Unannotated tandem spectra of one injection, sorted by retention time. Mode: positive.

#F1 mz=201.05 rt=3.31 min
S >25%	56.966,57.071,69.071,75.028,81.072,84.961,88.077,95.087,98.977,102.093,136.933,137.966,154.944,158.998,172.955
M 5-25%	55.056,67.056,69.035,70.959,83.051,85.030,93.039,101.952,110.977,111.986,114.950,156.985,159.948

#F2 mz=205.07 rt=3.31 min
S >25%	56.966,84.961,136.933,149.025
M 5-25%	57.071,81.072,98.977,116.037,121.030,154.944,172.954
W <5%	64.945

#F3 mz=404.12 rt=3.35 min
S >25%	149.047,150.047,151.026,361.243
M 5-25%	151.043,152.026,153.023,167.058,168.059,360.242,362.242
W <5%	169.037

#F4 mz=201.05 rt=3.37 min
S >25%	56.966,57.071,67.056,69.071,75.028,84.961,88.077,98.977,136.933,137.966,154.943,172.955
M 5-25%	55.056,69.035,70.959,81.072,85.030,95.087,96.939,97.030,102.093,110.977,114.950,127.958,156.986,158.998,159.948,182.904

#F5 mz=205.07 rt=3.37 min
S >25%	56.966,84.961,149.025
M 5-25%	57.071,65.040,72.939,98.977,121.030,136.933,154.944
W <5%	113.876,114.141,131.021,132.960,144.982,150.029

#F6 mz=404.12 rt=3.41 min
S >25%	149.047,150.047,151.026,360.242,361.242
M 5-25%	151.044,152.026,167.058,169.037,362.241
W <5%	72.879,124.057,257.308,314.199

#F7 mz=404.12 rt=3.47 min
S >25%	149.047,150.047,151.026,361.242
M 5-25%	151.043,152.026,153.023,167.058,169.037,360.241,362.242
W <5%	75.028

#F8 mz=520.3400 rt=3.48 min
S >25%	73.048,75.028,98.986,149.047
M 5-25%	65.019,65.022,68.886,69.035,85.030,89.976,97.030,109.030,113.872,127.041,172.208,211.950,299.063,323.198,390.652,455.524,455.875

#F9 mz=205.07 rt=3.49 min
S >25%	56.966,149.025
M 5-25%	57.071,84.961,89.974,113.875,121.030,136.933,150.029,156.940
W <5%	53.980,72.939,108.913

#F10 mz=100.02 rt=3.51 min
S >25%	55.056,81.072,83.051,83.087
M 5-25%	53.040,58.067,69.035,71.051,72.876,79.056

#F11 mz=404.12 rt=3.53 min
S >25%	149.047,150.046,151.026,360.240,361.244
M 5-25%	151.044,152.026,153.023,167.058,362.240
W <5%	169.037

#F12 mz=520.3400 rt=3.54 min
S >25%	98.986,127.041
M 5-25%	69.035,75.028,81.035,85.030,97.030,109.030,243.028
W <5%	73.048,113.873,149.046,207.008

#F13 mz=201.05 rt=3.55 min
S >25%	56.966,57.071,67.056,69.071,75.028,81.071,88.078,95.087,114.950,137.967,159.949
M 5-25%	55.056,70.075,71.051,74.062,79.056,83.051,93.039,95.051,96.940,98.977,111.986,114.958,136.933,148.973,154.943,158.998,172.955

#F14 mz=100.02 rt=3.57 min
S >25%	55.056,81.072,83.051,83.087
M 5-25%	59.051,64.973,69.035,72.879,72.894,72.922,79.056

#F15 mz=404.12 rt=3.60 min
S >25%	149.047,150.047,151.026
M 5-25%	151.044,152.027,167.058,360.242,361.243
W <5%	113.874,153.023,162.990,169.037,192.051,362.239

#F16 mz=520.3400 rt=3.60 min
S >25%	98.986,243.029
M 5-25%	69.035,73.049,75.028,81.035,85.030,97.030,99.046,109.030,127.041,149.047

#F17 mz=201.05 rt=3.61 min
S >25%	55.056,56.966,57.071,67.056,69.072,75.028,81.071,84.961,88.078,95.087,96.939,98.977,113.966,136.933,137.966,154.944
M 5-25%	67.936,71.051,74.062,85.030,97.031,102.093,109.103,113.872,114.950,159.948,168.983,170.216

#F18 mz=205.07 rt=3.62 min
S >25%	149.025
M 5-25%	56.966,57.071,72.939,84.961,113.010,113.873,121.030,136.933
W <5%	89.973,141.852,154.943,168.983

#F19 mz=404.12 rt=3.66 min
S >25%	149.047,150.047,151.026,360.242,361.244
M 5-25%	151.044,152.026,153.023,167.058,169.037,362.241

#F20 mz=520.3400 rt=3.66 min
S >25%	98.986,243.030
M 5-25%	69.035,73.048,75.028,81.035,85.030,97.030,109.030,127.041,149.047

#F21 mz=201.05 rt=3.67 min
S >25%	56.966,57.071,69.071,75.028,81.072,88.077,95.087,98.977,101.061,102.093,114.950,136.933,137.966,154.943
M 5-25%	55.056,67.056,70.075,70.959,74.062,81.067,83.051,83.087,83.932,84.961,100.941,113.875,159.949,172.955

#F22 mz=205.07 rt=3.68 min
S >25%	57.071,149.025
M 5-25%	56.966,84.961,89.975,108.030,138.057

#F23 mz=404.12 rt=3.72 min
S >25%	149.047,150.047,151.026,360.241,361.243
M 5-25%	151.043,152.027,167.058,169.037,362.240

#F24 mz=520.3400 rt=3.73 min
S >25%	73.048,97.030,98.986,243.029
M 5-25%	69.035,72.877,75.028,81.035,85.030,109.030,113.872,127.041,149.047,163.088,166.058,207.825,212.996,225.145,239.053,284.691,476.283
W <5%	60.071,64.937,70.936,90.127

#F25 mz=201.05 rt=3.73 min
S >25%	55.056,56.966,57.071,67.056,69.071,74.062,81.072,83.051,84.961,88.077,95.087,102.093,113.872
M 5-25%	72.875,83.087,95.051,109.104,137.966,151.125,163.988,193.849

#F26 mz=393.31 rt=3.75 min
S >25%	86.062,132.067,160.062,261.111
M 5-25%	56.051,102.057,114.057
W <5%	74.062,88.041,89.975,108.046,113.870,149.024,223.235,320.930

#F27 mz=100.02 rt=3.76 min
S >25%	55.056,59.051,81.072,83.051,83.087
M 5-25%	53.040,55.019,58.067,69.035,71.051,79.056,82.075
W <5%	57.035,58.030,73.030

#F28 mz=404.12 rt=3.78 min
S >25%	149.047,150.046,151.026,151.043,360.242,361.244
M 5-25%	152.026,153.023,167.058,362.243
W <5%	169.038,169.788,345.659

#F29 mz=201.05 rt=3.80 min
S >25%	57.071,69.071,88.077,98.986
M 5-25%	53.039,55.056,56.966,67.056,70.075,71.087,74.062,79.056,81.072,83.087,88.114,95.087,102.093,137.966

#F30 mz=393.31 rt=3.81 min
S >25%	86.062,132.067,160.062
M 5-25%	56.051,60.046,72.876,72.880,74.062,102.057,113.874,114.056,261.111,290.154,383.868,389.346
W <5%	52.954,78.955

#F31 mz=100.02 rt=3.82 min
S >25%	55.056,81.072,83.051,83.087
M 5-25%	59.051,69.035,70.043,71.051,87.877

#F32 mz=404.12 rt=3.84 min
S >25%	149.047,150.047,151.026,361.243
M 5-25%	151.043,152.026,153.024,167.058,169.037,360.241,362.240

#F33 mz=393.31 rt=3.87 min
S >25%	86.062,132.067,160.062,261.112
M 5-25%	56.051,72.880,74.062,102.057,114.057,149.025,150.029
W <5%	53.042,75.878,165.995

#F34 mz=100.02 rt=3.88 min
S >25%	55.056,59.051,71.051,79.056,81.072,83.051,83.087
M 5-25%	53.040,55.019,58.030,58.067,69.035,82.075
W <5%	72.046,73.030,73.066

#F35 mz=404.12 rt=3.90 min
S >25%	149.047,150.047,151.026,360.241
M 5-25%	151.043,152.026,153.023,167.057,361.243,362.242
W <5%	73.049,113.872,169.037

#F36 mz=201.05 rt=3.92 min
S >25%	98.986
M 5-25%	55.056,56.966,57.071,69.071,70.075,88.077,95.087,102.093,114.950,127.018
W <5%	67.056,72.878,81.071,89.976,123.119

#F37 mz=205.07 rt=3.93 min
S >25%	149.025
M 5-25%	56.966,57.071,113.874,121.030
W <5%	68.929,78.952

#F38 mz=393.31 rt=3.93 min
S >25%	86.062,132.067,160.062,261.110
M 5-25%	56.051,74.062,102.057,114.057,149.025
W <5%	60.046,72.877,74.876,75.097,88.041,265.235,301.188

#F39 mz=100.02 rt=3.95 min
S >25%	55.056,81.072,83.051,83.087
M 5-25%	57.900,58.067,59.051,66.068,71.051,79.056,82.075,89.975

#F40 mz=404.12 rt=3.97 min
S >25%	149.047,150.047,151.026,360.242,361.242
M 5-25%	151.043,152.026,167.058,362.241
W <5%	113.874,153.023,168.057,169.037,217.918

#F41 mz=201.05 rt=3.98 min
S >25%	98.986
M 5-25%	55.056,56.966,57.071,67.056,69.071,70.075,74.062,81.072,88.077,95.087,96.940,113.875,127.017,137.966,159.948
W <5%	75.028,79.056,83.051,114.950,118.883,137.977,145.969,199.109

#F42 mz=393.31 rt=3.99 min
S >25%	132.067,160.062,261.111
M 5-25%	56.051,60.046,74.062,86.062,114.057,149.026
W <5%	88.041,102.057,149.048,150.029

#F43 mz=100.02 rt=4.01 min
S >25%	55.056,81.072,83.051,83.087
M 5-25%	59.051,71.051,72.881,81.076,89.973

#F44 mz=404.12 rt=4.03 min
S >25%	149.047,150.047,151.026,360.241,361.243
M 5-25%	151.044,152.026,167.058,362.242
W <5%	75.028,89.977,92.016,133.016,169.037,260.051

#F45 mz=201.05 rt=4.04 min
S >25%	88.077,98.986
M 5-25%	55.056,56.966,57.071,57.936,67.056,69.071,70.075,74.062,75.028,81.071,84.961,95.087,101.062,101.952,102.093,113.878,114.950,114.958,127.018,137.966,182.905
W <5%	72.881,89.977

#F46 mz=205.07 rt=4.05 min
S >25%	149.025
M 5-25%	57.071,89.972,135.152

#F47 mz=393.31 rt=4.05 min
S >25%	86.062,132.067,160.062,261.111
M 5-25%	56.051,74.062,102.057,114.057,149.026
W <5%	60.046,88.041,278.308

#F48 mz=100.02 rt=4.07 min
S >25%	55.056,81.072,83.051,83.087
M 5-25%	53.040,58.030,58.067,59.051,69.035,71.051,79.056,82.075
W <5%	56.051,57.035,72.880,82.067,93.935

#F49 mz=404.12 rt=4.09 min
S >25%	149.047,150.046,151.026,360.242,361.242
M 5-25%	151.043,152.026,167.058,362.245
W <5%	75.028,169.038

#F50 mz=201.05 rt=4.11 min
S >25%	56.966,57.071,81.071,88.077,98.986,137.966
M 5-25%	53.948,55.056,57.936,59.993,67.056,67.936,69.071,70.075,74.062,79.056,83.051,95.088,96.939,101.951,102.093,105.072,111.046,114.950,114.958,127.017,159.948,182.964

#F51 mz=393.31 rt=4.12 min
S >25%	86.062,132.067,160.062,261.110
M 5-25%	56.051,74.062,102.057,114.057
W <5%	88.041,89.975,150.918,178.050,186.810,214.194,256.192,362.218

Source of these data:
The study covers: Bacteria, Fungi
Mass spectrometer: Q Exactive Plus
Material: building material coupon swab
Setting: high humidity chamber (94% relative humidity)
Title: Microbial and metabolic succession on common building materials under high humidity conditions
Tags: metabolomics, built environment
